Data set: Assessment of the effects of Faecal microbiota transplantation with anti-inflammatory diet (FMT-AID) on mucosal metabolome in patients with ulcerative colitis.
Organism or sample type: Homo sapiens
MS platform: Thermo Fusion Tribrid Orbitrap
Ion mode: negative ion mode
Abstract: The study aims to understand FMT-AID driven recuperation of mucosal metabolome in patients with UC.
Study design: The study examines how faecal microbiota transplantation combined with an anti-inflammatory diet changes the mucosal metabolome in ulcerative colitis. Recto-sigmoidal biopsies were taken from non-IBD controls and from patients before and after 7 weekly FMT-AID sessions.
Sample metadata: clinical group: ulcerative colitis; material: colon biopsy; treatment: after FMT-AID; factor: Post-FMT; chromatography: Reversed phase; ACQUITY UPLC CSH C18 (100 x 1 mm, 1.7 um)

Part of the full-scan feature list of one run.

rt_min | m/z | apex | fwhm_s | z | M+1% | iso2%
0.79 | 266.0883 | 1.4e5 | 7 | - | - | -
0.79 | 161.0260 | 1.3e5 | 11 | - | - | -
0.79 | 302.0648 | 1.3e5 | 9 | - | - | -
0.79 | 99.0086 | 1.2e5 | 16 | - | - | -
0.79 | 296.9826 | 1.2e5 | 7 | - | - | -
0.79 | 301.0444 | 9.3e4 | 7 | - | - | -
0.79 | 326.0456 | 9.1e4 | 7 | - | - | -
0.79 | 261.0730 | 9.0e4 | 16 | - | - | -
0.79 | 159.0105 | 8.0e4 | 11 | - | - | -
0.79 | 220.0827 | 7.0e4 | 9 | - | - | -
0.79 | 96.9711 | 6.9e4 | 21 | - | - | -
0.79 | 293.0281 | 6.7e4 | 14 | - | - | -
0.79 | 280.9878 | 6.7e4 | 10 | - | - | -
0.79 | 551.1470 | 6.1e4 | 7 | - | - | -
0.79 | 83.0137 | 5.7e4 | 12 | - | - | -
0.79 | 202.9324 | 5.6e4 | 7 | - | - | -
0.79 | 219.9466 | 5.0e4 | 7 | - | - | -
0.79 | 533.1364 | 4.9e4 | 7 | - | - | -
0.79 | 204.9481 | 4.3e4 | 7 | - | - | -
0.79 | 412.1098 | 3.8e4 | 7 | - | - | -
0.79 | 259.0298 | 3.4e4 | 16 | - | - | -
0.82 | 172.8425 | 1.3e5 | 7 | - | - | -
0.82 | 174.8396 | 1.3e5 | 7 | - | - | -
0.82 | 423.9931 | 1.2e5 | 7 | - | - | -
0.82 | 368.0594 | 1.2e5 | 9 | - | - | -
0.82 | 233.0070 | 9.1e4 | 9 | - | - | -
0.82 | 300.9094 | 8.4e4 | 7 | - | - | -
0.82 | 201.0349 | 7.0e4 | 7 | - | - | -
0.82 | 225.0342 | 6.9e4 | 9 | - | - | -
0.82 | 382.8915 | 6.4e4 | 5 | - | - | -
0.82 | 521.0681 | 5.5e4 | 7 | - | - | -
0.82 | 358.0659 | 4.7e4 | 9 | - | - | -
0.85 | 372.0816 | 1.4e5 | 7 | - | - | -
0.85 | 229.9895 | 9.9e4 | 5 | - | - | -
0.85 | 365.0491 | 9.1e4 | 12 | - | - | -
0.85 | 149.0454 | 7.0e4 | 16 | - | - | -
0.85 | 480.1127 | 6.2e4 | 9 | - | - | -
0.88 | 241.0121 | 1.7e5 | 23 | - | - | -
0.88 | 401.0575 | 1.6e5 | 10 | - | - | -
0.88 | 344.0756 | 1.5e5 | 17 | - | - | -
